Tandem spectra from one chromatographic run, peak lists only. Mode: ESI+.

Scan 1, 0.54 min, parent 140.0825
dominant at m/z 140.0831.
minor at m/z 97.9910, 116.9706, 121.1002, 134.0105.
trace at m/z 111.9649.

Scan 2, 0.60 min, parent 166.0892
dominant at m/z 120.0802.
minor at m/z 79.0556, 91.0878, 131.0489, 142.9733, 143.0305, 143.1209.
trace at m/z 149.0681.

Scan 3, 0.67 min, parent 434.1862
dominant at m/z 434.1880.
minor at m/z 120.0804, 131.0463, 157.0000, 160.0294, 165.0121, 169.0969, 173.0438, 179.9730, 195.1091, 201.0696, 223.9551, 240.1734, 258.1355, 284.0086, 289.1629, 315.2013, 323.1586, 337.8833, 358.9549, 368.0677, 374.1664, 375.1612, 384.0872, 400.9673, 403.0154, 416.0119, 416.1820.

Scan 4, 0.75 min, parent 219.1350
dominant at m/z 219.1317.
major at m/z 132.1050, 202.1057, 217.1039.
minor at m/z 84.0849, 90.0550, 128.9524, 130.0301, 133.1024, 162.1118, 169.9865, 173.1233, 182.9993, 215.0849.

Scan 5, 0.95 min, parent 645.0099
dominant at m/z 263.0301, 283.0787, 371.8328, 377.8073, 431.9236.
major at m/z 165.0550, 190.0912, 244.9421, 341.0822, 360.3467, 367.0123, 403.7162, 414.4444, 434.0228, 441.9401, 454.0753, 471.9264, 476.0920, 505.9235, 512.9832, 514.2230, 530.6141, 530.8371, 546.1048, 562.1430, 602.0145, 611.9673, 628.9828.

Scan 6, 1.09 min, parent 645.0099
dominant at m/z 247.0759, 401.9400, 403.6866, 411.0064, 423.9045, 432.0171, 435.9332, 467.1894, 509.9830, 622.0185, 641.9753, 645.0129.
major at m/z 197.0630, 343.1643, 375.0047, 416.1531, 435.9766, 512.8264, 529.0571, 536.8660, 538.9655, 539.0087, 552.9839, 583.0150, 602.0334, 612.9578, 643.1262.

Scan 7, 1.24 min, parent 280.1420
dominant at m/z 136.0748.
minor at m/z 84.9594, 116.0714, 132.1042, 137.0782, 155.9766, 162.0554, 163.0256, 181.0267, 183.9123, 202.9754, 208.1409, 214.9164, 220.0247, 221.0723, 221.0966, 235.1385, 236.0350, 239.0918, 240.8938, 244.0988, 251.0841, 253.9272, 260.9549, 262.9681, 276.9899.

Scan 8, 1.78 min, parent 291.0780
dominant at m/z 289.0885.
minor at m/z 231.0821.
trace at m/z 86.0975, 112.0218, 145.0184, 154.9537, 159.0324, 165.0583, 177.0391, 179.1767, 181.0372, 198.0014, 207.0538, 214.9145, 221.0698, 222.0257, 223.0268, 232.0853, 233.0924, 240.0068, 244.0712, 246.1471, 247.0511, 248.0396, 265.0971, 265.9397, 273.1003, 289.2176.

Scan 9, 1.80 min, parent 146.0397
dominant at m/z 146.0405.
major at m/z 113.0352, 120.0282, 126.0453, 133.0348.
minor at m/z 104.0311, 114.8834, 114.9639, 121.9639, 122.0222, 133.0161, 137.0135.

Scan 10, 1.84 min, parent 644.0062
dominant at m/z 644.0103.
minor at m/z 76.0251, 168.9803, 191.2034, 291.0695, 306.8985, 307.0333, 311.9502, 321.1168, 323.1161, 408.1004, 408.9820, 411.3698, 453.9666, 458.9614, 481.0292, 499.9965, 500.9383, 505.0895, 506.7368, 533.8974, 558.1782, 572.1967, 596.1474, 640.8901, 641.0176, 641.2306, 641.5045.

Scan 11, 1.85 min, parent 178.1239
dominant at m/z 178.1236.
minor at m/z 91.0558, 119.0495.
trace at m/z 154.9442, 155.9735.

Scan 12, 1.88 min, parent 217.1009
dominant at m/z 102.9676, 133.9284, 137.0955, 142.0154, 154.0857, 193.1152, 207.0514.
major at m/z 140.9878, 145.9652, 181.0472, 181.0804.

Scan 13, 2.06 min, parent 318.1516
dominant at m/z 318.1551.
major at m/z 114.0638, 122.0629, 137.0456, 140.1006, 164.0657, 167.0835, 177.1110, 208.0979, 214.0596, 223.1079, 230.8954, 234.1019, 237.0071, 255.1272, 259.1188, 267.8694, 270.1154, 277.1271, 293.9232, 301.1165, 312.1375.
minor at m/z 84.0811, 141.0038, 210.1141, 258.9040, 259.0952, 278.1385.

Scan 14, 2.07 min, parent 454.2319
dominant at m/z 213.1230.
minor at m/z 101.0690, 116.0715, 143.0876, 158.9992, 195.0756, 213.1822, 214.1227, 223.1633, 242.0847, 242.1132, 249.1046, 258.0912, 269.1701, 287.0053, 288.0439, 288.9011, 292.1380, 303.1093, 322.1417, 337.0218, 384.1183, 388.8905, 391.7978, 399.1457, 425.1660, 426.0453, 452.1283.

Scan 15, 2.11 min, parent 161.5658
dominant at m/z 139.0513, 148.0570.
major at m/z 126.0441, 135.0499, 139.9804.
minor at m/z 89.0631, 100.9948, 104.0321, 119.0030, 128.9848, 142.9296, 145.0172, 157.9928.

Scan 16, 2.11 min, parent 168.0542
dominant at m/z 168.0541.
minor at m/z 84.9600, 116.9703, 121.9767, 126.0428, 139.0532, 149.0244, 150.0957, 166.0229.
trace at m/z 80.9451, 143.9847, 148.0601.

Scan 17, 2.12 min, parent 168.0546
dominant at m/z 168.0549.
minor at m/z 84.9598, 139.0531.
trace at m/z 83.1143, 109.0690, 113.0357, 115.0056, 115.9713, 117.0376, 125.0331, 125.9813, 126.0456, 133.0352, 135.0499, 138.0263, 143.0543, 143.9955, 147.0393, 148.0580, 149.9786, 150.0537, 151.0980, 155.0459, 163.0370.

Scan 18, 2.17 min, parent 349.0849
dominant at m/z 349.0845.
minor at m/z 163.0277, 177.0428, 195.0501, 203.0566, 207.0526, 221.0698, 291.0749.
trace at m/z 83.0872, 133.0181, 147.0318, 151.0257, 159.0407, 178.0486, 189.0459, 193.0912, 204.0096, 205.0401, 219.0112, 222.0278, 227.0624, 248.0937, 249.0441, 251.0780, 285.2655, 293.0672, 326.1582, 345.0049.

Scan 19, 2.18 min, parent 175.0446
dominant at m/z 175.0444.
minor at m/z 126.0448, 133.0327, 146.0435, 155.0450.
trace at m/z 89.0099, 124.0281, 132.0398, 133.9271, 150.0181, 151.0254, 152.0230, 161.0498, 170.0504.

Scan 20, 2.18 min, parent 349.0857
dominant at m/z 349.0862.
minor at m/z 291.0772, 347.1671.
trace at m/z 95.0605, 122.0265, 133.0874, 148.9919, 169.0363, 171.0652, 172.0400, 177.0410, 179.0582, 181.0392, 195.0549, 202.9234, 204.9880, 207.0502, 210.1008, 219.0539, 221.0700, 229.0468, 246.1277, 249.0444, 251.0787, 265.0969, 287.9141, 290.1334, 300.1285.

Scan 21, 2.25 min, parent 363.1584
dominant at m/z 363.1631.
minor at m/z 83.0737, 118.0818, 119.0871, 130.9927, 132.0822, 132.1045, 158.0830, 169.0761, 183.0725, 197.0815, 197.1301, 204.1016, 215.1389, 224.0377, 229.1210, 261.1302, 263.1347, 299.1024, 301.1454, 302.1331, 303.1406, 319.0145, 331.1192, 335.0788, 349.1121, 361.1004, 361.1672.

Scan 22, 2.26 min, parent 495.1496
dominant at m/z 495.1481.
minor at m/z 375.1878.
trace at m/z 107.0446, 127.0497, 186.0502, 200.0746, 239.0890, 240.0937, 255.0501, 291.0602, 291.1971, 297.1639, 307.1230, 309.1794, 322.9211, 331.1774, 361.0888, 376.0488, 376.2135, 407.0230, 416.1936, 422.9410, 435.7038, 473.1075, 474.2068, 474.7163, 476.1549, 493.1332.

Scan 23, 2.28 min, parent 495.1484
dominant at m/z 495.1480.
minor at m/z 375.1953, 493.1760.
trace at m/z 140.0699, 171.1146, 195.0589, 215.0844, 217.0644, 221.0693, 235.0616, 245.1258, 267.1178, 301.0681, 326.0829, 351.7953, 376.1985, 403.7408, 413.7079, 421.1215, 425.2499, 430.0925, 430.2600, 444.4061, 452.1219, 471.0778, 475.1555, 477.2610, 493.1401.

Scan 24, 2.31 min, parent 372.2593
dominant at m/z 327.2010.
major at m/z 89.0608, 133.0853.
minor at m/z 115.0696, 160.0840, 177.1143, 181.0807, 185.9580, 186.0871, 191.0525, 193.0649, 197.0956, 220.1061, 229.9817, 241.0945, 243.1032, 263.1288, 303.1381, 309.1367, 318.9920, 320.1860, 328.1445, 328.9941, 338.9994, 349.0041, 351.1589, 352.1624, 362.6515.

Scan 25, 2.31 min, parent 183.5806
dominant at m/z 161.0657.
major at m/z 139.0503, 163.0296.
minor at m/z 97.9656, 126.0426, 131.9759, 141.9552, 145.0167, 148.0586, 152.0591, 159.9735, 181.0349.
trace at m/z 100.9876, 108.0350, 113.9659, 115.9784, 116.8364, 116.9604, 119.0035, 124.0754, 126.9619, 129.1035, 141.9344, 143.0059, 149.0625, 162.0668, 170.0725, 177.9795.

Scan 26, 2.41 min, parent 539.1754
dominant at m/z 539.1730.
minor at m/z 419.2261, 439.2515.
trace at m/z 89.0633, 129.0710, 143.0370, 151.0318, 156.0778, 158.0247, 161.1297, 200.0355, 216.0494, 236.0828, 269.0426, 283.1098, 309.1415, 324.0583, 334.9879, 335.0101, 387.7708, 420.1909, 420.2298, 428.1375, 437.2495, 441.2444, 451.0526, 513.7306, 520.1636.

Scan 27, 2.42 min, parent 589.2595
dominant at m/z 589.2581.
minor at m/z 147.1172, 177.0227, 196.1342, 245.0742, 261.1144, 267.1030, 279.1042, 295.1149, 299.1339, 300.0789, 307.1063, 331.2150, 334.0510, 350.1838, 351.1191, 360.9359, 381.9095, 399.1378, 418.0786, 440.1227, 451.4598, 455.1613, 475.0778, 481.0828, 491.2047, 531.1710, 568.2720.

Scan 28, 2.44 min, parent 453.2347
dominant at m/z 453.2341.
minor at m/z 90.0551, 98.0343, 156.0813, 164.0546, 175.1515, 201.0999, 203.1422, 205.1233, 210.9903, 222.0321, 227.1093, 243.0229, 244.1403, 274.9919, 278.8085, 283.0703, 294.1520, 297.0849, 297.1585, 306.1094, 321.1190, 409.1783, 409.4425, 437.1908, 437.2184, 451.2111, 451.6728.

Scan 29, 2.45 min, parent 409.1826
dominant at m/z 409.1839.
major at m/z 407.1892.
trace at m/z 173.0771, 194.1300, 201.0863, 202.0494, 207.0567, 225.9400, 231.0703, 235.9714, 251.0792, 251.1203, 261.1296, 299.0756, 300.1421, 319.1283, 321.0824, 321.2221, 325.1498, 344.1327, 349.9641, 363.1562, 367.7876, 390.1166, 392.0441, 405.9659, 407.0023, 407.1529.

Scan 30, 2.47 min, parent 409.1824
dominant at m/z 407.1888, 409.1833.
minor at m/z 349.1864.
trace at m/z 189.0416, 205.0918, 207.0551, 233.0683, 234.0875, 251.0828, 319.1311, 350.1895, 365.1529.

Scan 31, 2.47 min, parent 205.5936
dominant at m/z 161.0659, 183.0789.
minor at m/z 139.0526, 145.0165, 148.0560, 163.0293, 181.0418, 189.0414.
trace at m/z 119.0020, 126.0428, 137.1505, 139.1841, 142.9994, 148.1235, 162.0633, 177.0405, 193.0738.

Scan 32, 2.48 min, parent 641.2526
dominant at m/z 371.2276.
minor at m/z 89.0604, 133.0858, 156.0113, 177.1115, 271.0310, 372.2310.
trace at m/z 90.0636, 134.0903, 178.1159, 221.1374, 272.0317, 273.0270, 283.1732, 327.2025, 373.2328.

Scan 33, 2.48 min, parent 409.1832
dominant at m/z 407.1890.
minor at m/z 349.1837, 409.1874.
trace at m/z 350.1874.

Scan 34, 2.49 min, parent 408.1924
dominant at m/z 408.1927.
major at m/z 349.1832.
minor at m/z 350.1857.

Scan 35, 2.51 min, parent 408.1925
dominant at m/z 408.1927.
major at m/z 349.1833.
minor at m/z 350.1848.

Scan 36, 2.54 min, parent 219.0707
dominant at m/z 219.0706.
major at m/z 168.0538, 190.0701.
minor at m/z 139.0526, 146.0430, 159.0561, 161.0660, 177.0638, 181.0615.
trace at m/z 100.9919, 111.0189, 117.0396, 118.8334, 130.0474, 132.0452, 137.0395, 143.0023, 147.0434, 148.0558, 152.0636, 155.0439, 161.0253, 163.0262, 169.0542, 177.0415, 191.0693, 197.0527, 207.0598.

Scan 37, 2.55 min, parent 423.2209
dominant at m/z 421.1682.
minor at m/z 363.1622.
trace at m/z 305.1593, 364.1652, 423.2205.

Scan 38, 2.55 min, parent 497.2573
dominant at m/z 497.2589.
major at m/z 494.2580, 495.2452.
minor at m/z 116.0367, 141.0661, 147.0588, 177.0478, 196.1317, 198.0422, 199.1725, 203.0765, 208.0755, 208.9895, 209.8906, 243.0871, 253.0933, 273.0534, 282.1297, 284.0905, 286.0504, 399.1453, 435.0255, 448.9667, 456.1927, 459.2080, 494.2267, 495.1886, 495.3146.

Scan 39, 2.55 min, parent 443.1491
dominant at m/z 443.1461.
minor at m/z 89.0576, 130.0972, 133.0894, 137.0751, 149.0360, 174.0760, 183.0845, 191.1148, 195.0638, 197.0331, 213.0652, 218.1369, 219.1733, 224.0610, 229.1490, 238.0933, 246.1307, 248.0972, 258.0973, 258.1220, 261.1733, 275.1252, 297.0175, 315.1390, 385.1536, 434.4809, 441.2218.

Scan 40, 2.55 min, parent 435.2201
dominant at m/z 435.2227.
major at m/z 349.1853.
minor at m/z 117.0617, 120.0836, 133.0858, 136.0399, 187.0740, 191.0223, 203.0613, 211.0898, 221.0692, 241.0686, 251.0712, 269.1371, 277.1372, 288.1347, 295.0752, 305.0188, 329.9909, 357.1441, 357.8486, 370.0496, 375.1659, 379.1263, 416.2627, 418.2585, 424.8650, 430.4610.

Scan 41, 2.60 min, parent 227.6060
dominant at m/z 205.0926.
major at m/z 161.0641, 163.0272, 183.0776, 189.0456, 207.0544.
minor at m/z 139.0520, 145.0181, 148.0561, 181.0379, 196.0907, 206.0929, 208.0613, 225.0630.
trace at m/z 100.0108, 124.9925, 142.9981, 152.0604, 160.0581, 174.0729, 185.0760, 205.0360, 207.0869.

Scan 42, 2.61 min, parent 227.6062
dominant at m/z 205.0917.
major at m/z 161.0659, 163.0280, 183.0800, 207.0530.
minor at m/z 118.9987, 139.0520, 145.0164, 181.0395, 189.0381, 190.0565, 196.0853, 206.1096, 207.0878, 208.0607, 225.0679.
trace at m/z 100.9929, 125.9917, 126.0420, 135.0493, 143.0047, 148.0565, 164.0323, 180.1116, 183.1716, 184.0813, 185.0316, 193.0659.

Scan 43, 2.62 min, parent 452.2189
dominant at m/z 393.2096, 452.2185.
minor at m/z 394.2132.

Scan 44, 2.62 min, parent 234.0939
dominant at m/z 234.0946.
major at m/z 161.0647, 183.0781.
minor at m/z 139.0512, 146.0455, 148.0557, 152.0607, 155.0478, 163.0269, 174.0728, 205.0922.
trace at m/z 125.0284, 126.9691, 145.0148, 147.0372, 159.0513, 160.0670, 160.9873, 168.0580, 177.0421, 181.0344, 189.0443, 195.0864, 196.0898, 205.0159, 205.0368, 207.0536, 212.0856.

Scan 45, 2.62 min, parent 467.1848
dominant at m/z 465.1942.
minor at m/z 407.1887.
trace at m/z 349.1833, 408.1924, 409.1937.

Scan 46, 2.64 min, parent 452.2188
dominant at m/z 452.2186.
major at m/z 393.2102.
minor at m/z 394.2125.

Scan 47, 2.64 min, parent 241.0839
dominant at m/z 241.0839.
major at m/z 168.0543.
minor at m/z 126.0458, 139.0524, 146.0402, 155.0467, 159.0488, 161.0648, 181.0624, 190.0686, 203.0730, 207.0527, 212.0798.
trace at m/z 103.0401, 117.0383, 120.0280, 133.0180, 135.0492, 145.0200, 177.0593, 182.0676, 183.0784, 189.0443, 216.0640, 218.0840, 219.0660, 225.0620, 233.0668.

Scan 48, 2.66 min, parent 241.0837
dominant at m/z 241.0835.
minor at m/z 126.0440, 139.0516, 146.0423, 148.0600, 155.0479, 159.0449, 161.0620, 168.0555, 181.0639, 183.0786, 189.0448, 190.0681, 195.0549, 203.0756, 212.0812.
trace at m/z 115.0071, 117.0408, 133.0179, 151.0264, 154.0532, 163.0294, 174.0692, 182.0616, 196.1563, 207.0549, 213.0815, 218.0798.

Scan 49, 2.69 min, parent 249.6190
dominant at m/z 227.1041.
major at m/z 161.0655, 183.0778, 205.0927, 207.0536, 233.0698.
minor at m/z 89.0602, 139.0530, 145.0184, 163.0271, 174.0720, 181.0385, 189.0435, 196.0855, 208.0567.
trace at m/z 162.0606, 225.0666, 234.0767.

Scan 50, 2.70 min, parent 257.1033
dominant at m/z 147.0372, 257.1015.
major at m/z 160.0468, 204.0727.
minor at m/z 89.0589, 116.9625, 126.0241, 138.0333, 139.0348, 141.8258, 156.9787, 159.0473, 179.0007, 182.0588, 183.0570, 205.0179, 213.0774, 226.0873, 231.0309, 235.0886, 247.0374, 249.0385.
trace at m/z 132.9572, 160.9919, 230.0218, 233.0468, 233.1206, 237.0708.

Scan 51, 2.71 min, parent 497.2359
dominant at m/z 495.2409, 497.2367.
minor at m/z 437.2378.
trace at m/z 319.1382, 438.2431, 439.2369.

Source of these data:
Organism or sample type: Homo sapiens
MS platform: maXis impact HD
Extract: 90% ethanol-water
Method: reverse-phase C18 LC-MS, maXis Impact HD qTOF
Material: stool (fecal swab)
Data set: American Gut Phase 1 - Metabolomics
Repository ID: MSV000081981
